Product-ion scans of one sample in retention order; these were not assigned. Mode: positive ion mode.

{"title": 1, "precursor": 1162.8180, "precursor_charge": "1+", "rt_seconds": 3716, "mz_array": [366.1670,557.6893,574.6422,613.9384,640.7067,642.6530,656.9646,658.9904,674.8185,675.8903,676.8201,788.7277,794.0420,839.0610,845.5403,866.5419,870.0599,885.9951,958.2339,1001.2650,1004.8668,1013.1307,1019.2842,1075.9568,1087.0999,1087.9856,1120.3252,1145.1194], "intensity_array": [0.197,0.174,0.261,0.185,0.331,0.249,0.789,0.662,0.892,0.486,0.287,0.224,0.169,0.299,0.180,0.231,0.367,0.222,0.318,1.000,0.191,0.198,0.176,0.255,0.178,0.486,0.277,0.842]}

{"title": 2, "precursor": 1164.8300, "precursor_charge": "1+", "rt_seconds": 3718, "mz_array": [437.6572,508.4547,528.5593,549.5538,555.6812,604.6602,660.3367,661.5035,677.9376,678.9518,744.7734,769.3578,826.9702,844.3806,907.5183,965.0936,1003.1874,1007.2932,1049.1810,1053.0532,1062.9489,1097.4481,1133.0106,1137.5295,1140.1310,1146.2001,1147.1472,1147.9491], "intensity_array": [0.282,0.440,0.128,0.154,0.250,0.374,0.139,0.201,0.158,0.158,0.187,0.127,0.220,0.277,0.186,0.134,0.146,0.174,0.182,0.264,0.230,0.294,0.137,0.320,0.163,0.262,1.000,0.310]}

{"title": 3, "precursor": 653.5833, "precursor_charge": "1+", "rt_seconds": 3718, "mz_array": [541.6130,595.6976,597.6304,617.8281,634.9798,635.8369,636.8367], "intensity_array": [0.040,0.084,0.647,0.072,0.117,1.000,0.086]}

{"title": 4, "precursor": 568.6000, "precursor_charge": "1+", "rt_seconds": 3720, "mz_array": [549.8099,550.7934,551.7445], "intensity_array": [0.477,1.000,0.280]}

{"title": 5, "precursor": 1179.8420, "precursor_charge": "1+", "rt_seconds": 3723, "mz_array": [465.4215,526.7717,576.5961,692.8503,693.9532,694.9317,712.8691,733.8866,759.8949,778.7238,806.7117,817.1404,822.7551,835.8259,857.1238,873.2780,897.0421,956.9945,981.2122,993.0897,1001.4148,1035.4165,1096.4148,1121.2781,1122.8591,1145.1061,1163.1620,1164.3401], "intensity_array": [0.197,0.124,0.381,0.168,0.145,0.172,0.163,0.135,0.166,0.133,0.435,0.226,0.162,0.142,0.200,0.129,0.135,0.169,0.146,0.199,0.134,0.125,0.160,0.396,0.205,0.191,1.000,0.282]}

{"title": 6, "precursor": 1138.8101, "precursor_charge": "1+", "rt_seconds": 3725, "mz_array": [326.3272,527.3984,536.4913,573.9821,578.5637,604.7874,620.1183,625.8947,634.9281,643.6384,652.9526,671.9111,769.7671,781.0636,870.3362,885.2915,897.1985,905.0228,996.9410,1003.0759,1027.2296,1051.0619,1079.2352,1081.2010,1096.8723,1102.3945,1117.2136,1121.1897], "intensity_array": [0.353,0.273,0.354,0.329,0.515,0.225,0.519,0.258,0.225,0.386,0.474,0.251,0.241,0.214,0.198,0.354,0.422,0.227,0.238,0.448,0.966,0.307,0.713,0.284,0.272,0.275,0.244,1.000]}

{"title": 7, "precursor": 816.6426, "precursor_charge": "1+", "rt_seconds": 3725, "mz_array": [184.1287,185.1178,631.7780,632.7578,655.9855,800.0135], "intensity_array": [1.000,0.165,0.038,0.398,0.041,0.111]}

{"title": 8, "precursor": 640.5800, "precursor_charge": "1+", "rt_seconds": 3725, "mz_array": [264.2686,266.2834,283.2632,284.2946,292.3000,296.3312,356.3551,412.4144,496.5093,510.5244,524.5381,604.5961,622.6091], "intensity_array": [1.000,0.089,0.038,0.134,0.443,0.084,0.038,0.058,0.064,0.075,0.043,0.031,0.312]}

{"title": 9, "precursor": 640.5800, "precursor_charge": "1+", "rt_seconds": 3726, "mz_array": [339.3901,340.4080,341.4227,412.6810,510.7417,584.6914,604.8341,605.7368,621.8256,622.8442,623.7390], "intensity_array": [0.073,0.151,0.101,0.032,0.049,0.043,0.036,0.171,0.216,1.000,0.264]}

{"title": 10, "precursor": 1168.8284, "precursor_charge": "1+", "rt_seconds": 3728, "mz_array": [423.4573,528.5144,553.8228,564.5598,582.4741,609.7466,632.0795,632.8384,642.7324,651.7033,656.9730,665.1215,682.7570,716.8857,840.7358,845.0599,926.0371,957.1427,963.1840,1007.0643,1028.0873,1053.1846,1088.2972,1088.9619,1109.2860,1112.3292,1151.1969,1154.3976], "intensity_array": [0.097,0.063,0.073,0.068,0.090,0.075,0.067,0.060,0.078,0.063,0.099,0.062,0.334,0.100,0.120,0.174,0.108,0.060,0.103,0.428,0.063,0.061,1.000,0.091,0.078,0.066,0.146,0.072]}

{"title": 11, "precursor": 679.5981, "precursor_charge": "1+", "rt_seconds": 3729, "mz_array": [566.6509,567.6417,619.9777,622.5432,623.6206,660.9515,661.8820,662.7515], "intensity_array": [0.033,0.079,0.081,0.278,1.000,0.072,0.219,0.054]}

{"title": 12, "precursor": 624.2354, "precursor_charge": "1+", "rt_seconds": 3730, "mz_array": [149.0450,167.0555,209.0117,221.0844,225.0430,227.0222,239.0949,281.0514,295.1032,299.0619,313.1139,355.0700,359.0290,369.1219,605.6455], "intensity_array": [0.483,0.173,0.039,1.000,0.881,0.047,0.658,0.214,0.452,0.406,0.080,0.097,0.047,0.159,0.041]}

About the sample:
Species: Homo sapiens
Acquired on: LTQ Orbitrap Velos
Material: primary human airway epithelial cells
Treatment: icMERS-CoV infection
Method: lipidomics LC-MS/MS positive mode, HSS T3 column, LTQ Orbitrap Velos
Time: 48 h
Title: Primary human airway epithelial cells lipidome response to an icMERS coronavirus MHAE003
